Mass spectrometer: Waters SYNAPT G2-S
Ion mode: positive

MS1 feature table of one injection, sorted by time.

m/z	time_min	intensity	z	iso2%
279.171	2.16	3.3e3	-	-
309.131	2.16	2.2e3	-	-
139.075	2.16	1.0e3	-	-
287.055	2.16	8.0e2	-	-
241.143	2.16	6.0e2	-	-
209.079	2.16	5.9e2	-	-
202.098	2.19	7.0e3	-	-
592.298	2.19	5.7e3	1	9
287.092	2.19	4.1e3	-	-
147.081	2.19	2.6e3	-	-
337.140	2.19	1.3e3	-	-
159.117	2.19	9.3e2	-	-
347.132	2.19	8.4e2	-	-
113.965	2.19	5.1e2	-	-
245.095	2.20	1.6e3	-	-
291.100	2.20	1.6e3	-	-
205.123	2.20	1.1e3	-	-
401.180	2.20	9.5e2	-	-
131.049	2.20	8.3e2	-	-
221.128	2.20	5.6e2	-	-
181.123	2.20	5.6e2	-	-
247.095	2.20	4.7e2	-	-
196.095	2.22	7.9e3	-	-
380.171	2.22	7.0e3	-	-
279.134	2.22	6.8e3	-	-
252.121	2.22	5.1e3	-	-
198.113	2.22	5.1e3	1	-
165.091	2.22	4.6e3	-	-
134.097	2.22	4.1e3	-	-
355.173	2.22	3.9e3	-	-
251.139	2.22	3.7e3	-	-
222.131	2.22	3.0e3	-	-
238.144	2.22	3.0e3	-	-
123.081	2.22	1.8e3	-	-
152.107	2.22	1.7e3	-	-
223.134	2.22	1.4e3	-	-
387.126	2.22	1.3e3	-	-
170.117	2.22	1.3e3	-	-
197.129	2.22	1.3e3	-	-
253.143	2.22	9.7e2	-	-
204.139	2.22	7.9e2	-	-
225.149	2.22	7.5e2	-	-
617.233	2.22	7.2e2	-	-
201.127	2.22	7.0e2	-	-
438.239	2.24	7.1e3	-	-
133.102	2.24	3.4e3	-	-
193.122	2.24	3.0e3	-	-
251.126	2.24	2.5e3	-	-
207.101	2.24	2.0e3	-	-
371.132	2.24	1.9e3	-	-
265.105	2.24	1.9e3	-	-
175.112	2.24	1.5e3	-	-
344.151	2.24	1.3e3	-	-
279.132	2.24	1.2e3	-	-
155.107	2.24	1.1e3	-	-
421.150	2.24	1.0e3	-	-
315.123	2.24	8.6e2	-	-
157.102	2.24	5.7e2	-	-
215.142	2.24	4.8e2	-	-
333.140	2.24	4.4e2	-	-
223.095	2.25	6.0e3	-	-
176.107	2.25	4.7e3	-	-
307.116	2.25	4.5e3	-	-
160.076	2.25	3.5e3	-	-
297.167	2.25	1.7e3	-	-
365.118	2.25	1.5e3	-	-
219.076	2.25	1.1e3	-	-
183.102	2.25	1.1e3	-	-
211.096	2.25	7.0e2	-	-
254.137	2.25	6.1e2	-	-
250.144	2.27	5.1e3	1	-
373.148	2.27	4.4e3	-	-
197.117	2.27	3.3e3	-	-
463.255	2.27	2.0e3	1	-
263.089	2.27	1.9e3	-	-
281.137	2.27	8.5e2	-	-
424.166	2.27	8.4e2	-	-
309.167	2.27	4.6e2	-	-
351.138	2.29	6.7e3	1	-
306.131	2.29	3.6e3	-	-
266.139	2.29	3.3e3	-	-
153.090	2.29	3.3e3	-	-
344.207	2.29	2.5e3	-	-
118.066	2.29	1.8e3	-	-
274.107	2.29	9.9e2	-	-
280.116	2.29	9.4e2	-	-
283.167	2.29	8.9e2	-	-
311.161	2.29	7.9e2	-	-
349.122	2.29	7.3e2	-	-
311.183	2.29	6.5e2	-	-
383.131	2.29	5.3e2	-	-
394.151	2.29	4.2e2	-	-
503.121	2.31	5.0e3	-	-
357.152	2.31	4.0e3	-	-
249.111	2.31	3.3e3	-	-
187.087	2.31	3.0e3	-	-
269.172	2.31	1.8e3	-	-
373.127	2.31	6.9e2	-	-
325.125	2.31	6.5e2	-	-
327.203	2.32	7.7e3	-	-
452.154	2.32	7.2e3	-	-
259.097	2.32	6.1e3	-	-
239.126	2.32	3.5e3	-	-
282.132	2.32	1.4e3	-	-
139.074	2.34	3.6e3	-	-
328.175	2.34	1.3e3	-	-
242.140	2.34	5.7e2	-	-
203.107	2.34	3.7e2	-	-
123.044	2.36	7.5e3	-	-
471.068	2.36	6.9e3	-	-
163.039	2.36	6.4e3	-	-
623.132	2.36	2.9e3	-	-
160.076	2.36	2.2e3	-	-
121.065	2.36	2.1e3	-	-
188.107	2.36	1.9e3	-	-
162.092	2.36	1.8e3	-	-
333.125	2.36	9.8e2	-	-
330.145	2.36	9.1e2	-	-
305.148	2.36	9.1e2	-	-
559.178	2.36	9.1e2	-	-
238.108	2.36	7.5e2	-	-
269.137	2.36	7.4e2	-	-
219.101	2.36	6.7e2	-	-
350.121	2.36	6.3e2	-	-
250.108	2.36	6.1e2	-	-
134.061	2.36	6.0e2	-	-
332.155	2.36	4.7e2	-	-
140.108	2.36	4.5e2	-	-
343.172	2.36	4.2e2	-	-
326.197	2.37	5.1e3	-	-
399.162	2.37	2.9e3	-	-
293.148	2.37	2.3e3	-	-
146.060	2.37	1.8e3	-	-
211.131	2.37	1.2e3	-	-
255.120	2.37	9.1e2	-	-
211.170	2.37	8.4e2	-	-
192.065	2.37	4.3e2	-	-
441.175	2.37	4.2e2	-	-
568.202	2.39	3.4e3	-	-
275.101	2.39	2.7e3	-	-
281.101	2.39	1.1e3	-	-
325.162	2.39	1.0e3	-	-
351.016	2.39	7.0e2	-	-
385.183	2.39	6.1e2	-	-
413.138	2.39	5.9e2	-	-
180.139	2.41	4.9e3	-	-
109.102	2.41	4.2e3	-	-
425.178	2.41	3.5e3	-	-
151.112	2.41	2.5e3	-	-
225.123	2.41	2.2e3	-	-
170.081	2.41	2.2e3	-	-
207.066	2.41	2.1e3	-	-
123.117	2.41	2.0e3	-	-
193.123	2.41	1.9e3	-	-
158.081	2.41	1.8e3	-	-
251.165	2.41	1.1e3	-	-
442.172	2.41	1.1e3	-	-
359.168	2.41	9.9e2	-	-
147.044	2.41	4.4e2	-	-
205.086	2.41	3.8e2	-	-
327.178	2.43	5.3e3	-	-
175.148	2.43	4.1e3	-	-
427.194	2.43	3.0e3	1	-
133.102	2.43	2.4e3	-	-
135.044	2.43	2.3e3	-	-
103.055	2.43	1.2e3	-	-
328.186	2.43	1.1e3	-	-
284.092	2.43	1.1e3	-	-
193.159	2.43	8.5e2	-	-
441.150	2.43	7.5e2	-	-
235.108	2.45	2.7e3	-	-
177.128	2.45	1.5e3	-	-
329.153	2.45	1.4e3	-	-
304.121	2.45	1.3e3	-	-
243.065	2.45	1.3e3	-	-
239.088	2.45	1.2e3	-	-
322.133	2.45	1.1e3	-	-
246.110	2.45	9.4e2	-	-
125.096	2.45	5.9e2	-	-
281.150	2.45	4.9e2	-	-
264.121	2.47	6.9e3	-	-
224.129	2.47	5.1e3	-	-
424.159	2.47	1.1e3	-	-
178.123	2.47	1.1e3	-	-
167.107	2.47	1.1e3	-	-
239.127	2.47	7.2e2	-	-
280.096	2.47	7.1e2	-	-
182.129	2.49	6.2e3	-	-
426.176	2.49	4.4e3	-	-
148.040	2.49	1.6e3	-	-
311.183	2.49	9.6e2	-	-
371.167	2.49	8.8e2	-	-
266.061	2.49	4.5e2	-	-
178.086	2.51	5.6e3	1	-
150.092	2.51	4.4e3	1	-
369.152	2.51	4.1e3	-	-
355.173	2.51	1.4e3	-	-
294.055	2.51	1.3e3	-	-
293.139	2.51	1.0e3	-	-
263.089	2.51	1.0e3	-	-
401.180	2.51	9.6e2	-	-
221.153	2.51	4.7e2	-	-
228.160	2.51	4.3e2	-	-
265.141	2.51	3.8e2	-	-
223.096	2.52	3.5e3	-	-
181.086	2.52	3.0e3	-	-
132.081	2.52	1.8e3	-	-
224.092	2.52	1.8e3	-	-
246.074	2.52	1.5e3	-	-
343.136	2.52	1.0e3	-	-
243.120	2.52	8.8e2	-	-
257.106	2.52	8.1e2	-	-
272.092	2.52	6.4e2	-	-
225.069	2.52	5.3e2	-	-
125.987	2.52	4.6e2	-	-
325.177	2.52	4.3e2	-	-
379.172	2.52	4.1e2	-	-
287.055	2.52	3.7e2	-	-
212.128	2.54	6.9e3	-	-
196.096	2.54	3.6e3	-	-
258.103	2.54	2.0e3	-	-
212.060	2.54	2.0e3	-	-
156.066	2.54	1.5e3	-	-
287.091	2.54	1.5e3	-	-
241.105	2.54	1.4e3	-	-
166.123	2.54	1.2e3	-	-
407.087	2.54	1.1e3	-	-
155.107	2.54	9.5e2	-	-
278.109	2.54	7.0e2	-	-
188.108	2.54	4.1e2	-	-
373.147	2.56	7.4e3	-	-
107.049	2.56	3.8e3	-	-
487.062	2.56	3.6e3	-	-
157.123	2.56	3.1e3	-	-
179.034	2.56	2.7e3	-	-
123.045	2.56	2.5e3	-	-
477.103	2.56	2.0e3	-	-
315.144	2.56	1.8e3	-	-
139.112	2.56	1.6e3	-	-
151.039	2.56	1.5e3	-	-
227.070	2.56	1.5e3	-	-
197.116	2.56	1.5e3	-	-
431.097	2.56	1.4e3	-	-
259.097	2.56	1.4e3	-	-
192.102	2.56	1.4e3	-	-
323.196	2.56	9.0e2	-	-
295.058	2.56	7.8e2	-	-
282.132	2.56	7.2e2	-	-
326.159	2.56	6.8e2	-	-
427.156	2.56	6.0e2	-	-
452.155	2.56	5.5e2	-	-
385.146	2.57	3.3e3	-	-
183.102	2.57	1.3e3	-	-
201.112	2.57	1.0e3	-	-
313.161	2.57	8.9e2	-	-
214.144	2.57	8.8e2	-	-
196.134	2.57	8.2e2	-	-
372.239	2.57	8.1e2	-	-
401.119	2.57	7.8e2	-	-
236.127	2.57	7.3e2	-	-
177.055	2.57	6.6e2	-	-
194.118	2.57	6.0e2	-	-
240.160	2.57	5.1e2	-	-
281.148	2.57	5.1e2	-	-
226.144	2.59	5.2e3	-	-
248.127	2.59	2.0e3	-	-
180.138	2.59	1.0e3	-	-
520.180	2.59	8.5e2	-	-
389.177	2.59	5.0e2	-	-
337.212	2.61	2.2e3	-	-
225.110	2.61	1.9e3	-	-
191.070	2.61	1.7e3	-	-
265.154	2.61	1.4e3	-	-
229.122	2.61	7.1e2	-	-
385.183	2.61	6.4e2	-	-
277.109	2.61	6.1e2	-	-
325.199	2.61	5.7e2	-	-
221.117	2.61	5.3e2	-	-
271.152	2.61	5.1e2	-	-
423.162	2.61	4.7e2	-	-
166.959	2.61	4.5e2	-	-
164.038	2.61	4.3e2	-	-
233.092	2.63	5.1e3	-	-
186.092	2.63	2.6e3	-	-
286.108	2.63	2.2e3	-	-
195.113	2.63	2.1e3	-	-
287.146	2.63	1.6e3	-	-
130.050	2.63	1.2e3	-	-
247.133	2.63	1.0e3	-	-
311.148	2.63	7.4e2	-	-
232.098	2.63	6.6e2	-	-
249.074	2.63	6.1e2	-	-
217.106	2.63	5.7e2	-	-
262.108	2.63	5.6e2	-	-
187.112	2.63	5.0e2	-	-
173.081	2.63	4.1e2	-	-
206.081	2.64	8.0e3	-	-
202.123	2.64	7.2e3	-	-
188.071	2.64	4.8e3	-	-
371.131	2.64	4.0e3	-	-
410.180	2.64	3.7e3	-	-
160.076	2.64	3.5e3	-	-
130.066	2.64	2.2e3	-	-
146.060	2.64	1.8e3	-	-
118.065	2.64	1.7e3	-	-
216.139	2.64	1.5e3	-	-
174.091	2.64	1.5e3	-	-
144.081	2.64	1.0e3	-	-
451.123	2.64	9.3e2	-	-
267.157	2.64	8.0e2	-	-
331.172	2.64	7.5e2	-	-
300.088	2.64	7.1e2	-	-
175.039	2.64	5.6e2	-	-
382.144	2.64	4.3e2	-	-
261.150	2.64	3.9e2	-	-
250.107	2.64	3.8e2	-	-
162.055	2.64	3.7e2	-	-
251.165	2.64	3.6e2	-	-
260.186	2.66	3.3e3	-	-
244.154	2.66	2.5e3	-	-
173.117	2.66	1.8e3	-	-
207.065	2.66	1.3e3	-	-
297.167	2.66	1.2e3	-	-
235.133	2.66	1.1e3	-	-
302.141	2.66	9.7e2	-	-
307.115	2.66	8.9e2	-	-
250.163	2.66	8.2e2	-	-
275.127	2.66	4.2e2	-	-
226.144	2.68	7.3e3	-	-
266.137	2.68	6.9e3	-	-
264.121	2.68	6.1e3	1	-
242.139	2.68	4.1e3	1	-
447.092	2.68	2.6e3	-	-
123.117	2.68	2.5e3	-	-
151.112	2.68	2.1e3	-	-
133.102	2.68	1.6e3	-	-
169.123	2.68	1.6e3	-	-
287.054	2.68	1.4e3	-	-
319.152	2.68	9.1e2	-	-
282.108	2.68	8.1e2	-	-
186.113	2.68	5.4e2	-	-
130.087	2.68	5.4e2	-	-
240.124	2.68	3.8e2	-	-
244.098	2.68	3.7e2	-	-
445.077	2.69	6.8e3	-	-
173.133	2.69	2.5e3	-	-
175.148	2.69	1.3e3	-	-
153.092	2.69	1.1e3	-	-
204.102	2.69	8.3e2	-	-
357.065	2.69	5.0e2	-	-
279.159	2.69	5.0e2	-	-
231.137	2.69	4.9e2	-	-
163.040	2.69	4.0e2	-	-
129.070	2.69	3.7e2	-	-
287.147	2.72	4.9e3	-	-
277.047	2.72	4.4e3	1	-
343.039	2.72	2.4e3	1	-
273.167	2.72	1.8e3	-	-
259.097	2.72	1.5e3	-	-
413.996	2.72	1.2e3	-	-
371.034	2.72	9.2e2	-	-
325.162	2.72	6.3e2	-	-
315.045	2.72	6.1e2	-	-
261.074	2.72	5.6e2	-	-
137.060	2.72	4.1e2	-	-
222.961	2.72	3.9e2	-	-
532.980	2.74	1.7e3	-	-
223.131	2.74	1.4e3	-	-
193.134	2.74	1.1e3	-	-
199.075	2.74	5.8e2	-	-
164.107	2.74	4.9e2	-	-
322.174	2.74	4.2e2	-	-
383.128	2.74	4.2e2	-	-
191.118	2.76	7.6e3	1	-
249.123	2.76	6.3e3	-	-
235.018	2.76	4.2e3	-	-
221.128	2.76	3.9e3	-	-
269.137	2.76	3.9e3	-	-
268.138	2.76	3.5e3	-	-
225.124	2.76	3.3e3	-	-
179.118	2.76	2.4e3	-	-
325.199	2.76	1.2e3	-	-
203.119	2.76	6.6e2	-	-
357.004	2.76	5.2e2	-	-
371.229	2.76	5.2e2	-	-
165.128	2.76	5.1e2	-	-
180.102	2.76	5.1e2	-	-
174.058	2.77	3.2e3	-	-
186.092	2.77	2.9e3	-	-
234.071	2.77	2.8e3	-	-
118.066	2.77	1.9e3	-	-
120.995	2.77	1.4e3	-	-
202.052	2.77	7.5e2	-	-
176.071	2.77	5.6e2	-	-
194.081	2.77	4.2e2	-	-
246.044	2.79	5.8e3	-	-
214.105	2.79	3.6e3	-	-
250.065	2.79	2.6e3	-	-
385.147	2.79	2.6e3	-	-
278.059	2.79	2.2e3	-	-
